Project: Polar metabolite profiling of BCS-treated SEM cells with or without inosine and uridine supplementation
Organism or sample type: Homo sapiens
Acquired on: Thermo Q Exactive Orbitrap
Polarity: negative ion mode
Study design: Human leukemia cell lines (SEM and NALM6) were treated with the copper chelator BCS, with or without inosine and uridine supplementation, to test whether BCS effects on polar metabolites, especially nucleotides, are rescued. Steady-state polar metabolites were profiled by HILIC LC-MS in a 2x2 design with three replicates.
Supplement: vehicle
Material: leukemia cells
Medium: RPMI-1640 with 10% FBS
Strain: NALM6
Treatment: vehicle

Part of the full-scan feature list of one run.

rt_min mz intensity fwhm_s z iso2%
16.54 332.897 2.6e4 24 - -
16.59 77.970 2.7e4 12 - -
16.61 89.024 5.7e5 5 - -
16.63 314.886 7.9e4 121 - -
16.63 430.864 3.4e4 104 - -
16.63 357.010 2.7e4 27 - -
16.65 167.019 2.7e4 46 - -
16.69 145.042 3.1e4 49 - -
16.71 286.912 7.9e4 74 - -
16.73 138.021 6.5e5 27 - -
16.73 112.990 2.2e5 29 - -
16.73 250.948 1.1e5 143 - -
16.73 175.018 4.5e4 29 - -
16.73 94.977 2.9e4 15 - -
16.73 286.987 2.9e4 22 - -
16.75 208.935 1.8e5 75 - -
16.75 292.891 5.7e4 46 - -
16.75 235.954 3.7e4 43 - -
16.77 210.932 7.7e4 74 - -
16.77 238.892 2.8e4 40 - -
16.79 80.965 6.8e5 26 - -
16.79 89.024 5.9e5 13 - -
16.79 414.845 3.7e4 30 - -
16.79 185.156 3.2e4 35 - -
16.79 521.983 2.6e4 9 - -
16.83 206.031 3.3e4 39 - -
16.83 333.019 2.5e4 11 - -
16.85 417.031 3.5e4 19 - -
16.85 174.964 3.4e4 6 - -
16.85 228.000 2.8e4 66 - -
16.85 77.970 2.7e4 40 - -
16.85 111.030 2.6e4 34 - -
16.89 127.078 2.8e4 38 - -
16.89 78.959 2.6e4 30 - -
16.89 242.904 2.5e4 12 - -
16.91 313.931 4.1e4 35 - -
16.93 394.944 3.9e4 24 - -
17.05 234.933 2.5e4 9 - -
17.09 112.990 2.0e5 7 - -
17.09 213.187 2.8e4 13 - -
17.13 100.012 2.7e4 84 - -
17.15 100.986 2.8e5 35 - -
17.19 175.019 2.9e4 37 - -
17.21 80.965 7.0e5 20 - -
17.23 112.990 1.8e5 13 - -
17.23 128.012 6.9e4 99 - -
17.27 100.986 3.7e5 5 - -
17.30 527.957 2.6e4 18 - -
